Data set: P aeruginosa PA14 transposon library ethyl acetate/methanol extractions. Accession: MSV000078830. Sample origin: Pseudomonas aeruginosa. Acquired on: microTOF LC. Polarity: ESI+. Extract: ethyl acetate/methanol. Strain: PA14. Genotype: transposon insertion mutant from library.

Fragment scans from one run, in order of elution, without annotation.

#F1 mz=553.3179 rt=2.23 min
245.1297[12%]
244.1289[100%]
227.1033[6%]
211.1419[26%]
183.1495[13%]
147.0752[12%]

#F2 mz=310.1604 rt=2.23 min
308.0958[7%]
300.1669[16%]
291.0412[5%]
272.1434[7%]
262.1526[7%]
245.1554[18%]
244.1669[100%]
242.2054[7%]
234.1392[6%]
231.1448[6%]
227.1083[8%]
224.0005[9%]
218.1335[14%]
217.1311[69%]
209.1255[10%]
209.0057[7%]
199.0729[7%]
175.0879[5%]
174.0562[7%]
152.0678[6%]
149.0333[5%]
148.0953[6%]
147.1154[48%]
147.0402[5%]
130.0835[20%]
129.1062[12%]
125.0732[5%]
121.0780[5%]
120.0821[15%]
105.0589[6%]
104.0493[22%]
103.0564[7%]
84.0786[15%]
72.0751[8%]
71.0722[7%]
70.0667[14%]

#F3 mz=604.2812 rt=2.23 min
490.2331[9%]
489.2327[66%]
462.2430[6%]
461.2373[16%]
442.2374[5%]
441.2323[26%]
423.2234[5%]
361.1913[12%]
360.1902[46%]
342.1750[6%]
332.1957[5%]
327.1721[12%]
326.1724[79%]
293.1093[5%]
263.1133[6%]
262.1272[10%]
261.1227[100%]
245.1130[17%]
244.1280[10%]
234.1312[12%]
233.1277[79%]
229.1213[12%]
228.1047[6%]
227.1021[59%]
197.1281[53%]
170.1344[8%]
169.1337[44%]
136.0760[48%]
116.0694[11%]
72.0805[5%]
70.0684[4%]

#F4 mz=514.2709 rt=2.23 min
470.5736[7%]
440.2437[7%]
416.2289[11%]
415.2162[100%]
383.2034[7%]
377.0739[8%]
318.1664[24%]
302.1316[7%]
300.1590[10%]
296.1527[7%]
289.0980[9%]
285.1281[20%]
284.1227[58%]
256.1299[15%]
254.1559[11%]
244.1274[14%]
243.1363[15%]
230.1185[7%]
229.1543[40%]
227.1460[7%]
217.0810[8%]
197.1281[44%]
187.0696[21%]
183.1389[14%]
169.1355[27%]
165.0598[9%]
159.0777[33%]
156.0945[15%]
155.0781[34%]
150.0856[8%]
129.0607[7%]
127.0839[13%]
102.0517[7%]
86.0956[16%]
84.0365[7%]
70.0656[16%]

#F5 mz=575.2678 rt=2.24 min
470.2385[8%]
448.2509[8%]
447.2490[11%]
442.2387[12%]
429.2253[17%]
428.2119[100%]
410.2136[7%]
374.1830[10%]
342.1873[14%]
341.1739[12%]
332.1556[8%]
331.1628[54%]
326.2110[9%]
323.1848[7%]
314.1304[11%]
313.1399[8%]
261.1112[10%]
251.1583[8%]
247.1207[8%]
246.1285[11%]
245.1275[33%]
244.1269[7%]
234.1166[9%]
231.1113[7%]
230.1090[20%]
226.1182[26%]
218.1383[8%]
217.1340[73%]
216.0994[9%]
211.1379[8%]
198.1207[11%]
195.1185[9%]
138.0687[6%]
120.0818[29%]
104.0488[6%]
70.0656[16%]

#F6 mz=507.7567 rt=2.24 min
493.2689[11%]
476.2634[15%]
474.2013[21%]
473.2244[19%]
461.2180[14%]
449.2636[13%]
400.2140[16%]
392.1617[12%]
380.1946[14%]
363.1782[31%]
345.1751[25%]
328.1477[16%]
321.1768[11%]
314.1709[79%]
300.1438[15%]
295.1443[37%]
266.1274[38%]
262.1113[11%]
252.1765[11%]
252.0854[12%]
237.1170[20%]
235.1187[12%]
232.1149[12%]
229.1259[12%]
218.1153[12%]
217.1188[100%]
213.1184[19%]
207.1098[11%]
198.1207[11%]
191.0786[13%]
181.0889[16%]
155.0877[17%]
116.0740[18%]
110.0694[19%]
101.0688[17%]
86.0897[11%]

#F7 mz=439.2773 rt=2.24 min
427.7220[9%]
424.2094[9%]
377.0986[11%]
374.1337[10%]
357.1079[11%]
353.1439[8%]
338.2005[12%]
335.1246[8%]
327.2059[25%]
326.2029[58%]
324.2276[15%]
312.1931[9%]
300.0376[10%]
263.0822[9%]
245.1307[10%]
230.1650[21%]
229.1539[93%]
226.1617[8%]
216.0866[9%]
213.1252[38%]
212.1469[15%]
211.1417[69%]
202.0881[10%]
196.1072[10%]
195.0731[10%]
184.1553[8%]
183.1476[100%]
156.1189[8%]
146.0987[9%]
140.0910[9%]
136.0762[12%]
127.9985[8%]
126.0517[12%]
110.0694[9%]
98.0608[14%]
86.0956[9%]

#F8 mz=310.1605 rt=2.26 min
304.1587[6%]
301.1749[12%]
300.1705[20%]
300.0594[4%]
263.0924[5%]
244.1633[100%]
227.1310[5%]
226.1523[28%]
224.1053[6%]
219.1350[7%]
218.1340[5%]
217.1320[68%]
209.1339[12%]
203.0859[5%]
199.1395[4%]
185.1080[4%]
170.0929[4%]
153.0991[11%]
148.1142[6%]
147.1107[49%]
130.0844[15%]
129.1025[17%]
121.0803[4%]
120.0812[47%]
105.0523[5%]
104.0536[36%]
103.0498[5%]
85.0830[5%]
84.0820[13%]
70.9969[5%]
70.0665[39%]
68.0529[5%]

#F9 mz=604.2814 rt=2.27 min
491.2518[5%]
490.2375[20%]
489.2336[56%]
461.2395[14%]
444.2146[7%]
442.2371[12%]
441.2285[28%]
423.2269[5%]
361.1864[8%]
360.1889[42%]
344.1674[8%]
343.1804[9%]
332.2019[6%]
327.1749[16%]
326.1698[90%]
317.1454[6%]
298.1743[12%]
293.1197[7%]
292.1295[5%]
265.1228[7%]
262.1255[14%]
261.1225[100%]
245.1172[15%]
244.1278[11%]
233.1266[95%]
230.1059[6%]
229.1178[18%]
228.1078[8%]
227.1024[81%]
211.1471[8%]
205.1440[6%]
201.1230[9%]
197.1288[56%]
169.1327[73%]
136.0733[40%]
72.0810[6%]

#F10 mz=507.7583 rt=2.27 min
474.2098[16%]
463.2545[11%]
449.2498[13%]
446.1892[14%]
376.1509[12%]
363.1765[29%]
361.1729[12%]
347.1668[18%]
346.1521[20%]
345.1668[18%]
337.1812[19%]
328.1718[17%]
314.1712[50%]
307.1230[10%]
302.1629[16%]
296.1697[10%]
293.0526[11%]
266.1161[50%]
244.1675[18%]
237.1135[17%]
235.1220[11%]
233.1041[16%]
218.1191[11%]
217.1164[100%]
215.1023[11%]
213.1237[19%]
208.1062[20%]
199.1048[13%]
193.0927[10%]
191.0820[21%]
183.1447[10%]
163.0820[10%]
159.0875[13%]
155.0851[11%]
116.0714[16%]
70.0656[12%]

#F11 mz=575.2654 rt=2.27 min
453.6922[5%]
429.2159[8%]
428.2126[100%]
397.6844[5%]
366.1989[5%]
359.2086[9%]
342.1704[6%]
340.0667[5%]
333.1628[5%]
332.1693[15%]
331.1614[46%]
314.1372[5%]
313.1470[9%]
250.1156[5%]
245.1258[26%]
236.1526[4%]
235.1057[7%]
234.1039[14%]
231.0477[4%]
229.1461[5%]
228.0924[5%]
226.1163[30%]
223.1583[5%]
217.1306[53%]
216.1006[13%]
201.1132[7%]
199.0831[5%]
198.1206[6%]
195.1086[6%]
187.1080[8%]
183.1462[8%]
159.0875[7%]
141.1413[5%]
120.0788[26%]
98.0584[8%]
70.0684[5%]

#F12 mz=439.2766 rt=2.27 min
437.2224[5%]
362.1483[6%]
342.1859[5%]
339.1974[6%]
327.2027[8%]
326.2071[46%]
319.1009[8%]
302.0280[5%]
292.0968[7%]
282.0425[9%]
259.0757[8%]
249.0985[5%]
244.1564[12%]
243.0989[4%]
230.1517[10%]
229.1542[100%]
228.1353[6%]
217.1184[6%]
213.1228[22%]
212.1432[4%]
211.1402[71%]
201.0924[6%]
200.1444[11%]
198.1296[6%]
197.1594[6%]
187.0992[7%]
185.1687[4%]
184.1448[13%]
183.1471[49%]
173.1239[4%]
168.1449[7%]
116.0710[15%]
98.0617[5%]
86.0896[7%]
70.0629[6%]

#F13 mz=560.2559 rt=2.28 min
489.2298[7%]
392.1800[7%]
316.1635[7%]
298.1537[4%]
263.1396[5%]
246.1183[9%]
245.1136[100%]
217.1274[8%]
169.0977[28%]
141.0990[12%]

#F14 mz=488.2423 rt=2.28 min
443.1907[9%]
416.6548[10%]
369.2425[7%]
361.1785[8%]
355.2190[7%]
342.1843[9%]
341.1830[100%]
338.7984[10%]
314.2121[12%]
306.9889[7%]
287.1071[7%]
270.1595[8%]
261.1239[7%]
254.1130[7%]
245.1243[55%]
244.1288[63%]
234.1293[9%]
233.1239[24%]
226.1136[7%]
223.0854[8%]
217.1303[70%]
216.1427[8%]
213.1125[8%]
199.0458[7%]
195.1132[13%]
187.0644[8%]
183.1532[13%]
167.1216[7%]
154.0866[8%]
152.0913[7%]
147.0797[24%]
139.0891[10%]
121.0779[7%]
120.0820[23%]
98.0584[9%]
70.0648[35%]

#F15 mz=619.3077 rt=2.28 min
619.2994[14%]
496.2318[11%]
491.1897[9%]
488.6642[9%]
488.2836[12%]
456.6568[10%]
428.1262[9%]
425.2469[9%]
423.1595[9%]
407.0822[9%]
376.1714[50%]
358.1652[10%]
294.1375[11%]
268.1307[9%]
246.1796[10%]
244.1629[100%]
243.1287[13%]
240.1364[10%]
232.0856[10%]
226.1479[13%]
223.1044[10%]
211.1397[10%]
201.1036[20%]
199.1204[9%]
197.1209[10%]
173.1120[9%]
169.1193[9%]
157.0839[10%]
147.1050[17%]
141.1034[9%]
129.0969[11%]
116.0719[10%]
104.0507[17%]
98.0648[10%]
93.0680[12%]
70.0656[11%]

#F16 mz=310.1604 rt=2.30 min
300.1668[27%]
298.1408[8%]
289.0540[6%]
272.1298[9%]
263.1230[6%]
250.1958[6%]
249.0779[8%]
246.1360[6%]
245.1671[37%]
244.1686[100%]
227.1325[7%]
226.1517[45%]
218.1381[10%]
217.1320[55%]
213.1168[8%]
213.0144[6%]
208.1511[6%]
203.1128[12%]
201.1058[8%]
199.1416[10%]
183.0494[8%]
181.0884[7%]
153.1029[7%]
149.1108[6%]
147.1101[92%]
143.1015[7%]
130.0864[35%]
129.1001[14%]
121.0876[8%]
120.0807[32%]
104.0526[21%]
98.0646[7%]
84.0806[17%]
72.0749[7%]
71.0680[6%]
70.0649[38%]

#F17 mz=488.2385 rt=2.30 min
436.1596[11%]
400.1790[8%]
384.1238[11%]
374.2068[9%]
359.1939[8%]
358.3971[11%]
343.1882[12%]
342.1830[21%]
341.1799[99%]
330.1945[8%]
324.1504[22%]
279.1402[24%]
263.1575[8%]
262.1245[8%]
256.1435[9%]
245.1229[51%]
244.1284[100%]
241.0159[9%]
230.1375[9%]
229.1538[10%]
225.1557[8%]
219.1232[8%]
218.1367[16%]
217.1326[57%]
211.1473[36%]
201.1385[8%]
195.1147[15%]
187.0941[8%]
183.1489[10%]
167.1213[16%]
156.0787[9%]
147.0737[15%]
130.0471[16%]
120.0820[26%]
85.0459[9%]
70.0639[19%]

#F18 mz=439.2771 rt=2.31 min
407.2358[5%]
388.1821[4%]
358.1196[5%]
342.2206[5%]
327.2074[22%]
326.2062[49%]
324.2289[10%]
321.2217[5%]
280.0971[4%]
260.1228[6%]
258.1014[7%]
249.1484[7%]
245.0603[6%]
238.0465[6%]
231.1769[5%]
230.1568[14%]
229.1542[83%]
225.1557[4%]
224.1621[6%]
215.1408[5%]
213.1214[8%]
212.1430[17%]
211.1434[85%]
201.0977[5%]
195.1033[10%]
189.0746[5%]
184.1549[5%]
183.1462[100%]
167.1492[7%]
147.1017[7%]
129.1039[5%]
104.0615[5%]
100.0502[5%]
98.0607[10%]
86.0931[6%]
70.0654[18%]

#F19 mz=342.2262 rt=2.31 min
310.1459[6%]
305.1595[5%]
296.1081[5%]
248.1332[4%]
239.1788[5%]
231.1636[5%]
230.1565[15%]
229.1535[100%]
227.1945[5%]
224.0953[6%]
218.1148[6%]
215.1408[5%]
213.1168[5%]
211.1393[6%]
190.0575[8%]
183.1508[19%]
170.0593[4%]
155.1563[6%]
129.1039[7%]
128.0775[7%]
120.0769[4%]
96.0427[5%]
86.0954[18%]
84.0788[5%]
70.0687[5%]

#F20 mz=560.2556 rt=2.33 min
392.1798[6%]
360.1875[5%]
316.1652[7%]
298.1549[8%]
246.1159[15%]
245.1135[100%]
217.1272[7%]
169.0957[24%]
141.1013[20%]
120.0835[7%]

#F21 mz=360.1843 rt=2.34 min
343.1767[4%]
315.1277[4%]
263.1391[4%]
242.7708[6%]
230.1584[12%]
229.1536[100%]
226.1134[5%]
220.1058[4%]
213.1183[12%]
202.0334[5%]
183.1485[8%]
177.0456[6%]
120.0839[6%]
104.0551[5%]
70.0658[10%]

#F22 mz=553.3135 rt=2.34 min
548.2025[9%]
450.2362[8%]
440.2491[16%]
423.2004[9%]
383.1627[9%]
352.1857[9%]
343.1920[22%]
329.1723[9%]
327.1701[17%]
326.1992[14%]
325.1868[20%]
321.1762[9%]
309.1435[16%]
267.1294[20%]
252.1287[8%]
245.1198[33%]
244.1275[100%]
231.1195[8%]
230.1149[76%]
229.1545[77%]
227.1017[13%]
225.1323[8%]
219.1422[9%]
213.1149[8%]
212.1089[14%]
211.1400[39%]
209.0883[10%]
199.1085[10%]
184.1249[13%]
183.1466[36%]
169.1335[11%]
165.0759[8%]
147.0709[10%]
136.0759[20%]
120.0803[8%]
98.0583[9%]

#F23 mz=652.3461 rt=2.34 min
635.3585[12%]
634.3557[20%]
620.3524[9%]
521.2311[13%]
455.2680[11%]
441.2065[9%]
419.2215[19%]
391.2276[11%]
346.1114[16%]
339.1988[28%]
326.1927[9%]
323.1785[13%]
321.1899[23%]
316.1776[13%]
315.1689[24%]
314.1696[100%]
294.1810[13%]
284.1550[10%]
279.0954[11%]
276.1649[20%]
245.1226[19%]
244.1249[24%]
233.1319[18%]
229.1593[9%]
227.1149[11%]
226.1099[13%]
219.1234[8%]
217.1165[41%]
213.1424[8%]
211.1455[12%]
208.1125[9%]
207.1022[11%]
199.1029[10%]
197.1258[9%]
191.0722[10%]
181.0993[11%]

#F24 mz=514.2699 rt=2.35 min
512.2042[11%]
441.0726[7%]
426.7595[7%]
422.6872[8%]
416.2234[8%]
415.2207[26%]
397.3027[6%]
355.1956[7%]
338.0945[6%]
337.1575[8%]
335.1707[6%]
302.1448[9%]
286.1302[6%]
284.1228[40%]
254.1412[7%]
246.1193[6%]
235.0761[6%]
230.1582[13%]
229.1545[100%]
228.0729[7%]
218.1149[8%]
213.1249[6%]
210.0757[6%]
197.1258[10%]
187.0760[15%]
185.0557[6%]
183.0927[6%]
169.1297[10%]
162.0921[8%]
159.0732[43%]
155.0807[13%]
132.1214[7%]
130.0472[6%]
127.0913[7%]
84.0789[8%]
72.0804[6%]

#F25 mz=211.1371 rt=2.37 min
205.0620[8%]
198.0773[40%]
197.0717[100%]
196.0668[9%]
188.9786[8%]
183.0878[9%]
181.0747[5%]
180.0524[8%]
179.0594[31%]
170.0847[10%]
169.0709[11%]
168.0682[23%]
167.1546[7%]
165.1417[7%]
155.1884[9%]
143.9953[10%]
138.1303[9%]
130.0401[9%]
114.0911[9%]
98.0585[10%]
70.0656[10%]

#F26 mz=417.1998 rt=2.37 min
401.1624[7%]
391.2282[6%]
375.1331[6%]
321.0854[6%]
310.1579[7%]
304.7706[8%]
284.1340[18%]
283.0820[7%]
274.1555[7%]
263.1443[13%]
257.1301[11%]
251.1451[5%]
246.0297[8%]
245.1273[12%]
244.1623[31%]
217.1331[13%]
215.0759[7%]
204.0773[5%]
203.1133[7%]
201.1219[7%]
199.1178[6%]
182.1626[7%]
178.1161[6%]
173.8544[5%]
170.0597[5%]
158.1163[6%]
156.0824[7%]
155.0801[100%]
129.0859[6%]
128.0922[7%]
127.0877[37%]
120.0795[18%]
116.0740[6%]
115.0872[6%]
72.0805[6%]
70.0656[14%]

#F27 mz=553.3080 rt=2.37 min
551.2671[7%]
440.2482[17%]
422.2428[8%]
377.2271[7%]
370.6772[7%]
369.1325[9%]
364.1859[7%]
344.2171[8%]
343.1957[30%]
326.2016[16%]
325.1826[42%]
310.1745[13%]
309.1510[23%]
292.1217[10%]
282.1283[7%]
277.1293[7%]
267.1385[15%]
261.7502[10%]
245.1186[8%]
244.1285[53%]
231.1123[12%]
230.1169[56%]
229.1509[100%]
227.1057[8%]
217.1143[7%]
213.0900[28%]
212.1033[91%]
211.1440[32%]
199.0999[7%]
197.1261[15%]
194.1145[8%]
184.1062[20%]
183.1483[21%]
137.0669[7%]
126.0588[8%]
116.0671[7%]

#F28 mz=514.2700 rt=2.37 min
231.1579[5%]
230.1543[11%]
229.1528[100%]
187.0712[10%]
159.0751[12%]
70.0665[4%]

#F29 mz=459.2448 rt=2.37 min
364.2226[8%]
361.1831[16%]
360.1894[100%]
358.2169[9%]
357.2088[11%]
350.1914[9%]
293.1001[6%]
292.1624[7%]
264.1428[6%]
263.1346[75%]
261.1202[6%]
248.1137[6%]
244.1543[6%]
243.1340[11%]
242.1459[11%]
229.1544[64%]
227.1282[6%]
226.1146[35%]
225.1155[7%]
216.0960[9%]
215.1356[7%]
201.1196[7%]
198.1195[10%]
197.1300[29%]
196.1366[7%]
183.1188[6%]
181.0631[6%]
169.1340[24%]
158.1173[7%]
157.1000[25%]
155.1487[6%]
155.0852[6%]
120.0791[14%]
98.0594[30%]
84.0790[6%]
70.0656[13%]

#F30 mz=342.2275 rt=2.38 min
302.1501[6%]
300.1479[5%]
291.0739[7%]
284.7253[5%]
268.0474[5%]
258.1635[6%]
248.1237[7%]
244.1636[9%]
239.1301[8%]
230.1594[7%]
229.1545[100%]
229.0439[5%]
227.0252[7%]
223.0665[6%]
216.0960[5%]
199.1808[8%]
191.1051[8%]
183.1517[6%]
181.1317[5%]
180.0781[5%]
169.1383[8%]
169.0057[8%]
159.0981[10%]
98.0585[6%]
86.1015[6%]
71.0668[7%]
70.0656[16%]

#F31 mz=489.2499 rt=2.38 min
391.2282[12%]
380.4481[14%]
376.1885[27%]
374.2000[20%]
333.1321[14%]
328.1829[13%]
327.1214[11%]
314.0993[10%]
310.0905[10%]
298.0534[14%]
282.1604[12%]
280.0977[10%]
279.1351[73%]
263.1374[16%]
262.1293[14%]
261.1247[79%]
254.1339[10%]
245.1196[41%]
244.1278[12%]
238.1257[11%]
235.1351[11%]
233.1259[100%]
229.1429[20%]
227.1058[12%]
217.1230[18%]
212.1443[37%]
211.1444[70%]
201.1377[12%]
188.0825[14%]
184.1467[18%]
183.1488[56%]
136.0735[31%]
116.0718[46%]
101.0731[11%]
86.0956[19%]
70.0679[14%]

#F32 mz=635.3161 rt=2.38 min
632.3399[7%]
486.0050[12%]
485.2574[7%]
429.1997[7%]
421.2214[6%]
419.2220[8%]
412.1834[8%]
392.2260[7%]
374.1500[7%]
370.1619[6%]
365.8943[8%]
360.1913[10%]
341.1867[11%]
324.1193[6%]
316.1701[7%]
315.1756[13%]
314.1686[100%]
307.1790[7%]
296.1641[19%]
285.0803[6%]
278.0957[7%]
277.0868[10%]
267.1194[7%]
258.1123[9%]
245.1305[17%]
244.1296[13%]
231.1641[7%]
230.1090[9%]
229.1536[9%]
217.1217[32%]
211.1491[9%]
203.0678[7%]
196.0777[6%]
181.1012[7%]
176.0380[6%]
123.0922[9%]

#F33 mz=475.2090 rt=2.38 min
230.1611[10%]
229.1537[100%]
219.0767[28%]
171.0765[22%]

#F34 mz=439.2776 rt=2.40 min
373.1978[4%]
343.3667[7%]
337.1234[5%]
327.2101[11%]
326.2070[75%]
324.2267[6%]
306.1413[4%]
278.2131[4%]
245.1290[4%]
237.1140[5%]
230.1544[24%]
229.1548[87%]
213.1203[8%]
212.1468[15%]
211.1424[100%]
185.0868[4%]
184.1469[10%]
183.1481[81%]
144.0414[4%]
126.0545[5%]
116.0698[10%]
99.0584[5%]
98.0633[8%]
86.0969[11%]
84.0791[7%]
70.0655[14%]

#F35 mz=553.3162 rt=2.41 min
441.2554[6%]
440.2508[16%]
405.2075[4%]
343.1964[11%]
326.1799[7%]
325.1876[19%]
309.1428[19%]
308.1577[4%]
267.1346[8%]
264.1337[5%]
244.1283[20%]
229.1548[100%]
213.1011[8%]
212.1032[27%]
211.1436[21%]
195.0797[5%]
183.1487[9%]
167.0806[6%]
70.0673[6%]

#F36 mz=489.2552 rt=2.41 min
376.1862[22%]
374.2101[8%]
326.1954[5%]
279.1339[23%]
264.1370[5%]
263.1389[18%]
262.1280[11%]
261.1212[62%]
245.1152[4%]
234.1324[14%]
233.1285[100%]
212.1475[10%]
211.1436[59%]
183.1497[51%]
137.0784[10%]
136.0761[47%]
116.0706[13%]
86.0963[14%]
70.0657[12%]

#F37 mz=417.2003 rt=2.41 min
392.1496[7%]
335.2184[10%]
322.1633[6%]
282.1287[6%]
275.1806[8%]
274.1454[11%]
267.1094[6%]
264.1279[8%]
263.1512[9%]
248.1442[8%]
244.1728[6%]
243.1292[6%]
229.1572[8%]
227.0928[8%]
226.0757[7%]
224.0580[8%]
217.1355[19%]
216.1244[8%]
211.1494[7%]
208.0947[8%]
199.0732[9%]
198.1030[9%]
195.0644[5%]
174.1237[8%]
170.1015[8%]
166.1017[6%]
165.0354[6%]
156.0834[10%]
155.0819[100%]
144.0873[7%]
141.1113[6%]
136.0689[6%]
127.0860[81%]
120.0843[44%]
86.0957[7%]
70.0123[6%]

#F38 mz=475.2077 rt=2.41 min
434.6848[6%]
379.1194[4%]
376.1713[4%]
371.8690[5%]
327.1334[4%]
325.1879[5%]
314.0546[4%]
258.1434[5%]
248.0638[5%]
247.0798[13%]
245.0712[4%]
243.1391[4%]
230.1503[7%]
229.1534[100%]
219.0798[11%]
214.0584[4%]
183.1449[5%]
171.0746[16%]
153.0646[5%]
141.0734[5%]
130.0839[4%]
116.0718[5%]
111.0548[5%]
72.0806[5%]

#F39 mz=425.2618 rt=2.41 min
381.1452[10%]
360.1624[7%]
329.1540[7%]
317.0593[8%]
312.1935[14%]
310.2084[10%]
301.1210[8%]
297.1082[11%]
291.1286[7%]
280.1515[6%]
265.0818[8%]
261.1013[6%]
259.0967[6%]
255.1213[6%]
245.1210[7%]
241.1652[9%]
238.0965[12%]
233.1360[8%]
229.1469[9%]
215.1347[16%]
214.1144[9%]
212.1427[11%]
211.1436[100%]
198.1300[9%]
197.1319[31%]
185.0910[9%]
184.1436[15%]
183.1462[34%]
176.1059[15%]
169.1331[46%]
155.1489[6%]
127.0988[9%]
116.0731[11%]
110.0667[8%]
86.0957[9%]
70.0643[17%]

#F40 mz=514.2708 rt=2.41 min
512.2578[5%]
486.9476[6%]
462.2321[8%]
415.2196[5%]
397.2277[4%]
347.1211[6%]
341.1497[4%]
333.1210[6%]
326.2117[6%]
286.1629[4%]
270.1242[4%]
256.1502[5%]
252.1363[4%]
251.0962[6%]
244.1124[4%]
239.1304[6%]
234.1298[5%]
230.1566[27%]
229.1541[100%]
227.0554[4%]
215.1387[9%]
195.1001[7%]
187.0729[15%]
186.1244[4%]
183.1194[4%]
173.0907[4%]
159.0752[15%]
158.1245[4%]
156.0792[4%]
155.0775[6%]
132.0762[5%]
